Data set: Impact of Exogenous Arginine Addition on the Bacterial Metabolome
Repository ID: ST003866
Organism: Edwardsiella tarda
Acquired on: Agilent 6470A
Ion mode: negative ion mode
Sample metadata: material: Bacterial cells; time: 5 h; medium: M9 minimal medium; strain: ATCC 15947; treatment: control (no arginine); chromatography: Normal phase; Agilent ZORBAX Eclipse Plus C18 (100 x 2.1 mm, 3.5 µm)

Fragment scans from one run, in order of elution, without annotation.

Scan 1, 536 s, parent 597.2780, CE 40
moderate: 121.9993,196.0370,227.2008,381.2029,535.2778
major: 78.9578,152.9948,267.2327,268.2363,465.2810

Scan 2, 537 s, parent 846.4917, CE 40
moderate: 78.9577,152.9947,196.0382,224.8708,224.8940,254.2209
major: 227.2009,253.2169,395.2192,450.2630

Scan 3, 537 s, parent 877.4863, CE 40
minor: 227.0320,253.1861,253.2480,481.1770,481.3383,482.2632
moderate: 78.9578,152.9947
major: 253.2170,481.2567

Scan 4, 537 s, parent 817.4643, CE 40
minor: 185.0212,254.2202,396.2220
moderate: 78.9578,110.9840,167.0105
major: 227.2012,253.2171,395.2199,421.2357

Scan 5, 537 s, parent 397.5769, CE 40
minor: 112.9883,168.0138,230.2094
moderate: 78.9578,110.9841,167.0103,169.0148
major: 227.2013,228.2046,229.2074

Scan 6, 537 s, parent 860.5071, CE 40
minor: 167.0105,217.8431,268.2360,465.2816
moderate: 78.9577,217.8162,395.2197
major: 227.2010,267.2328,464.2776

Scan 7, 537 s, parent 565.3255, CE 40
moderate: 153.9982,253.2171,254.2205,267.2331,408.2240,451.2659
major: 78.9578,152.9949,255.2327,565.3180

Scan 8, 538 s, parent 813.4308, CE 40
minor: 185.0215,219.1602,228.2049,396.2223
moderate: 78.9578,110.9840,167.0105,813.4333
major: 227.2013,395.2199

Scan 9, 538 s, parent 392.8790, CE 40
minor: 167.0107,185.0213,225.1597
moderate: 78.9578,110.9842,183.0112,218.0892,218.1162
major: 225.1854,325.1843

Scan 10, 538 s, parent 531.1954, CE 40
minor: 112.9844,218.1081
moderate: 78.9577,110.9839,167.0104,267.2330,464.2773
major: 227.2011,395.2198,463.2063

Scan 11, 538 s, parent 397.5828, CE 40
minor: 168.0135
moderate: 78.9578,80.9621,110.9839,167.0106,169.0146,218.0773
major: 227.2012,228.2046,229.2073

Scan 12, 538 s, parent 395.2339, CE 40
minor: 185.0212,218.1582,227.1467,228.2048
moderate: 78.9578,110.9840,167.0106
major: 227.2014

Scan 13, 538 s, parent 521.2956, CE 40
moderate: 178.8835,193.9069,248.9583
major: 78.9578,112.9843,152.9948,196.8941,227.2014,228.2044,267.2327

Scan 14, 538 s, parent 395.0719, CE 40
minor: 185.0211,219.1233,227.2554,228.2043
moderate: 78.9578,110.9840,167.0105
major: 227.2013

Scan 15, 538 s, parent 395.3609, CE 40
minor: 185.0210,219.1086,227.1456
moderate: 78.9578,110.9840,167.0105,228.2043
major: 227.2014

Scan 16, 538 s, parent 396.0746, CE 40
minor: 185.0211,227.1471,227.2234,227.2704
moderate: 78.9579,110.9841,167.0106
major: 227.2018,228.2047

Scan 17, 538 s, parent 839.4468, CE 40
minor: 254.2207
moderate: 78.9579,110.9841,167.0107,185.0214,839.4462
major: 227.2013,253.2173,395.2200,421.2358

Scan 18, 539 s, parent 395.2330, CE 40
minor: 185.0212,228.2046
moderate: 78.9578,110.9841,167.0106
major: 227.2015

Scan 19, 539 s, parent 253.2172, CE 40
minor: 220.9409
major: 253.2176

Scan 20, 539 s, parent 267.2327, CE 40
minor: 217.9263,217.9534
major: 267.2333

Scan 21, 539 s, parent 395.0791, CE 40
minor: 185.0213,228.2047
moderate: 78.9578,110.9841,167.0106
major: 227.2016

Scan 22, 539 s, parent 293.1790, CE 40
minor: 79.9561,217.8733
major: 96.9591,293.1798

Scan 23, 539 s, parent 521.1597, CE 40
moderate: 99.9245,112.9843,179.8912,194.9150
major: 78.9578,178.8833,193.9070,196.8942,267.2329,521.1616

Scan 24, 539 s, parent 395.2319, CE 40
minor: 185.0219,219.1099,227.2565,228.2043
moderate: 78.9578,110.9840,167.0104
major: 227.2013

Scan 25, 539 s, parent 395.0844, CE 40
minor: 185.0211,219.1042,228.2048
moderate: 78.9578,110.9840,167.0105
major: 227.2014

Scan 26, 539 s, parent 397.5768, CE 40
minor: 80.9620,112.9880,168.0140
moderate: 78.9578,110.9840,167.0105,169.0148
major: 227.2012,228.2046,229.2073

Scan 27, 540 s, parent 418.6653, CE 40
moderate: 54.3043,78.9578,251.2012,303.4532
major: 217.9432

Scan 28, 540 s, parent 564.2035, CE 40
moderate: 96.9683,179.8913,196.8940,254.2199,267.2327,450.2625,564.2032
major: 78.9578,152.9949,253.2170

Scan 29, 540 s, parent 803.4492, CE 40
minor: 96.9685,171.0059,253.2180,381.2049,408.2266
moderate: 227.2010,395.2222
major: 78.9578,152.9948,407.2199

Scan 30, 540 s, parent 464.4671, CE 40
minor: 78.9578,140.0109,214.0482,217.8103,267.1648
moderate: 268.2363
major: 267.2333
